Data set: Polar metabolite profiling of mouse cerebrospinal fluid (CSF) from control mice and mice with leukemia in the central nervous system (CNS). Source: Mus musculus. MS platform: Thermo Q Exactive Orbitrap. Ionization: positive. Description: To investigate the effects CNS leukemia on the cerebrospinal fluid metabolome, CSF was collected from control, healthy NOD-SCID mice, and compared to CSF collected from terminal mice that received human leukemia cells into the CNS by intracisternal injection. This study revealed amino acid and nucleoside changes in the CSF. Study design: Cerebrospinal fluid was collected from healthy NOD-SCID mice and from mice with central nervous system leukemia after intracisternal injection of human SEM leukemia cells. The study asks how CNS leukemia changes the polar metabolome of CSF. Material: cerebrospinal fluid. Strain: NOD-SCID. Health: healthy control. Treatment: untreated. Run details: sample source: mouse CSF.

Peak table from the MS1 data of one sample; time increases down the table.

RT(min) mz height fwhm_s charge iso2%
3.05 152.070 6.9e5 53 - -
3.05 382.244 6.0e5 40 - -
3.05 194.027 4.5e5 13 - -
3.05 431.383 4.1e5 49 - -
3.05 597.357 3.5e5 16 - -
3.07 154.050 2.7e6 16 - -
3.07 248.112 1.0e6 32 - -
3.07 268.081 8.7e5 46 - -
3.07 124.052 5.6e5 11 - -
3.07 119.060 5.5e5 22 - -
3.07 164.082 5.3e5 29 - -
3.07 326.170 4.8e5 50 - -
3.07 194.117 3.9e5 81 - -
3.07 160.087 3.5e5 13 - -
3.07 359.228 3.5e5 45 - -
3.07 415.218 3.5e5 46 - -
3.07 412.254 3.4e5 13 - -
3.07 349.981 3.3e5 11 - -
3.07 273.108 2.8e5 26 - -
3.10 227.102 1.7e6 61 - -
3.10 136.039 1.7e6 14 - -
3.10 402.211 1.1e6 16 1 -
3.10 246.169 9.9e5 35 - -
3.10 575.375 8.1e5 54 1 -
3.10 86.060 6.3e5 21 - -
3.10 230.102 6.1e5 51 - -
3.10 276.180 5.8e5 65 - -
3.10 246.144 5.4e5 53 - -
3.10 285.155 5.3e5 54 - -
3.10 318.213 4.2e5 19 - -
3.10 334.149 4.1e5 14 - -
3.10 338.087 3.8e5 13 - -
3.10 166.086 3.7e5 59 - -
3.10 330.213 3.5e5 14 - -
3.10 404.249 3.5e5 21 - -
3.10 161.092 3.4e5 21 - -
3.10 332.217 3.4e5 21 - -
3.10 268.175 2.7e5 10 - -
3.10 258.133 2.6e5 14 - -
3.13 245.149 3.0e6 35 - -
3.13 243.097 2.0e6 21 1 -
3.13 201.087 2.0e6 35 - -
3.13 166.063 1.5e6 18 - -
3.13 160.097 1.5e6 37 - -
3.13 141.102 1.0e6 21 - -
3.13 150.058 9.2e5 14 - -
3.13 478.147 8.8e5 26 - -
3.13 289.139 8.4e5 27 - -
3.13 312.070 8.2e5 16 - -
3.13 359.192 8.1e5 38 - -
3.13 237.042 8.0e5 24 - -
3.13 281.113 7.9e5 22 - -
3.13 210.123 7.5e5 24 - -
3.13 341.217 6.9e5 50 - -
3.13 112.039 6.3e5 19 - -
3.13 220.081 6.2e5 16 - -
3.13 274.175 5.8e5 30 - -
3.13 236.040 5.8e5 11 - -
3.13 324.064 5.8e5 26 - -
3.13 355.004 5.8e5 19 - -
3.13 490.109 5.6e5 24 - -
3.13 450.115 5.1e5 42 - -
3.13 286.139 5.1e5 78 - -
3.13 115.050 4.9e5 13 - -
3.13 144.102 4.8e5 45 - -
3.13 227.055 4.7e5 22 - -
3.13 234.144 4.5e5 13 - -
3.13 428.274 4.5e5 62 - -
3.13 342.212 4.4e5 29 - -
3.13 389.239 4.3e5 53 - -
3.13 312.154 4.0e5 67 - -
3.13 348.176 3.9e5 24 - -
3.13 403.254 3.4e5 32 - -
3.13 448.992 3.4e5 30 - -
3.13 261.060 3.0e5 29 - -
3.13 112.076 2.3e5 19 - -
3.15 90.055 2.1e6 14 - -
3.15 138.055 1.3e6 48 - -
3.15 113.107 1.1e6 102 - -
3.15 242.149 1.1e6 35 - -
3.15 330.165 7.9e5 26 - -
3.15 171.149 6.2e5 27 - -
3.15 247.176 4.4e5 16 - -
3.15 329.218 3.9e5 34 - -
3.15 97.040 3.5e5 6 - -
3.15 456.244 2.8e5 8 - -
3.18 162.112 1.4e6 22 - -
3.18 333.212 1.4e6 24 - -
3.18 235.913 1.3e6 16 - -
3.18 136.087 1.1e6 26 - -
3.18 142.620 6.1e5 26 - -
3.18 375.223 6.1e5 33 - -
3.18 189.087 6.1e5 19 - -
3.18 280.102 5.6e5 18 - -
3.18 214.118 5.0e5 33 - -
3.18 255.144 4.5e5 35 - -
3.18 300.191 3.1e5 27 - -
3.18 329.181 3.0e5 43 - -
3.18 262.201 2.9e5 18 - -
3.21 200.055 1.6e6 21 - -
